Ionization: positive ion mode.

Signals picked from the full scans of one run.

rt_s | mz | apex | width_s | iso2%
536 | 466.216 | 1.4e2 | 11 | -
536 | 486.085 | 1.0e2 | 8 | -
536 | 409.155 | 8.8e1 | 20 | -
536 | 369.162 | 6.4e1 | 12 | -
536 | 827.252 | 3.7e1 | 4 | -
537 | 466.209 | 1.3e2 | 6 | -
538 | 432.229 | 1.3e2 | 25 | -
540 | 111.985 | 4.3e1 | 12 | -
541 | 425.132 | 6.1e1 | 4 | -
541 | 281.097 | 6.4e1 | 5 | -
542 | 405.206 | 5.3e1 | 17 | -
543 | 676.247 | 4.6e1 | 6 | -
545 | 425.128 | 5.9e1 | 23 | -
546 | 488.247 | 3.6e1 | 6 | -
546 | 154.992 | 4.3e1 | 7 | -
548 | 405.200 | 3.7e1 | 8 | -
549 | 675.242 | 5.9e1 | 5 | -
553 | 169.978 | 4.3e1 | 22 | -
554 | 404.202 | 1.0e2 | 7 | -
554 | 288.288 | 7.7e1 | 3 | -
557 | 474.237 | 9.2e1 | 13 | -
558 | 242.281 | 9.0e1 | 10 | -
558 | 154.988 | 5.7e1 | 12 | -
560 | 389.184 | 4.6e1 | 4 | -
560 | 404.198 | 8.7e1 | 10 | -
562 | 432.224 | 8.6e1 | 6 | -
562 | 141.959 | 8.4e1 | 35 | -
562 | 466.219 | 3.7e1 | 5 | -
563 | 419.220 | 6.8e1 | 11 | -
564 | 182.977 | 3.8e1 | 6 | -
567 | 111.984 | 4.1e1 | 41 | -
568 | 154.987 | 5.1e1 | 5 | -
569 | 102.014 | 3.9e1 | 17 | -
571 | 288.287 | 7.6e1 | 16 | -
585 | 242.281 | 5.3e1 | 10 | -
586 | 139.989 | 3.7e1 | 17 | -
588 | 325.233 | 1.1e2 | 7 | -
589 | 130.010 | 6.7e1 | 4 | -
592 | 469.272 | 5.4e1 | 12 | -
598 | 325.232 | 6.5e1 | 3 | -
599 | 141.962 | 6.9e1 | 5 | -
601 | 346.290 | 1.2e2 | 24 | -
601 | 353.266 | 5.4e1 | 5 | -
601 | 135.117 | 5.4e1 | 20 | -
601 | 297.240 | 4.6e1 | 12 | -
602 | 135.116 | 5.9e1 | 4 | -
603 | 186.960 | 9.6e1 | 6 | -
603 | 325.235 | 6.7e1 | 7 | -
603 | 337.233 | 4.1e1 | 6 | -
603 | 191.180 | 6.1e1 | 25 | -
604 | 694.380 | 4.1e1 | 9 | -
606 | 186.958 | 9.6e1 | 37 | -
606 | 139.989 | 4.7e1 | 22 | -
607 | 353.262 | 5.5e1 | 9 | -
608 | 102.015 | 3.8e1 | 8 | -
608 | 184.982 | 3.8e1 | 5 | -
609 | 390.311 | 6.4e1 | 9 | -
610 | 337.232 | 4.4e1 | 18 | -
611 | 325.237 | 4.4e1 | 5 | -
612 | 376.301 | 3.7e1 | 6 | -
612 | 182.975 | 4.7e1 | 4 | -
614 | 353.258 | 4.2e1 | 6 | -
615 | 325.231 | 6.5e1 | 8 | -
616 | 184.985 | 3.8e1 | 6 | -
617 | 139.989 | 4.0e1 | 10 | -
621 | 390.318 | 4.5e1 | 5 | -
621 | 111.520 | 4.4e1 | 36 | -
627 | 354.277 | 3.8e1 | 13 | -
630 | 158.001 | 9.1e1 | 5 | -
632 | 182.979 | 4.4e1 | 5 | -
632 | 154.987 | 4.8e1 | 10 | -
637 | 154.991 | 3.7e1 | 5 | -
639 | 111.982 | 3.9e1 | 4 | -
640 | 184.983 | 4.5e1 | 13 | -
643 | 186.957 | 8.4e1 | 7 | -
646 | 184.987 | 4.3e1 | 16 | -
647 | 154.989 | 4.4e1 | 8 | -
648 | 139.989 | 4.5e1 | 36 | -
653 | 141.960 | 6.3e1 | 5 | -
656 | 186.960 | 8.6e1 | 46 | -
658 | 141.961 | 6.3e1 | 10 | -
662 | 184.983 | 3.8e1 | 8 | -
664 | 154.992 | 3.7e1 | 7 | -
666 | 184.987 | 4.3e1 | 11 | -
669 | 154.988 | 4.5e1 | 13 | -
673 | 101.071 | 3.8e1 | 19 | -
677 | 111.519 | 3.7e1 | 4 | -
678 | 154.984 | 4.6e1 | 4 | -
678 | 141.959 | 7.8e1 | 15 | -
686 | 184.986 | 5.9e1 | 21 | -
686 | 130.967 | 5.0e1 | 33 | -
695 | 335.275 | 3.7e1 | 9 | -
697 | 186.959 | 7.0e1 | 8 | -
698 | 141.961 | 7.3e1 | 14 | -
700 | 110.018 | 7.3e1 | 433 | -
701 | 141.960 | 6.4e1 | 22 | -
702 | 186.963 | 6.8e1 | 9 | -
704 | 149.954 | 4.1e1 | 33 | -
706 | 366.318 | 5.1e1 | 2 | -
710 | 186.960 | 6.5e1 | 4 | -
